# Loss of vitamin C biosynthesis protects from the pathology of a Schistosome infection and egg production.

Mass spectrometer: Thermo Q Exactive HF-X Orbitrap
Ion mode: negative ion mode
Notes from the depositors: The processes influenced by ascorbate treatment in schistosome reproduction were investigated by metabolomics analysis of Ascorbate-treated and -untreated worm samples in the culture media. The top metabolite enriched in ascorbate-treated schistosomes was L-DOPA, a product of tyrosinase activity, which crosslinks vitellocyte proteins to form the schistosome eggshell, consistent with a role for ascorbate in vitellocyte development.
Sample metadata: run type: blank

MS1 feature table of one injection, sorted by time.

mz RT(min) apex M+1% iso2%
136.892 7.62 8.3e4 - -
112.004 7.62 7.5e4 - -
77.819 7.62 7.1e4 - -
74.962 7.62 6.5e4 - -
142.051 7.64 3.2e5 - -
183.036 7.64 2.5e5 - -
212.075 7.64 1.6e5 - -
334.912 7.64 1.6e5 - -
255.309 7.64 1.3e5 - -
308.099 7.64 1.2e5 - -
159.103 7.64 7.9e4 - -
77.876 7.64 7.3e4 - -
77.853 7.64 5.8e4 - -
127.051 7.66 1.6e6 - -
245.114 7.66 6.7e5 17 -
181.039 7.66 6.6e5 - -
260.979 7.66 2.0e5 - -
318.938 7.66 1.9e5 - -
262.976 7.66 1.7e5 - -
329.923 7.66 1.3e5 - -
320.935 7.66 1.0e5 - -
248.054 7.66 8.5e4 - -
211.134 7.66 7.9e4 - -
233.155 7.66 6.0e4 - -
203.021 7.68 1.6e6 7 30
164.980 7.68 1.4e6 - -
156.001 7.68 5.6e5 - -
165.024 7.68 4.6e5 - -
218.994 7.68 3.1e5 - -
165.057 7.68 2.9e5 - -
125.036 7.68 1.9e5 - -
276.953 7.68 1.6e5 - -
239.060 7.68 9.5e4 - -
311.912 7.68 8.4e4 - -
130.059 7.68 5.1e4 - -
121.031 7.70 1.2e6 - -
145.065 7.70 2.5e5 - -
165.040 7.70 2.1e5 - -
119.011 7.70 1.5e5 - -
86.025 7.70 1.3e5 - -
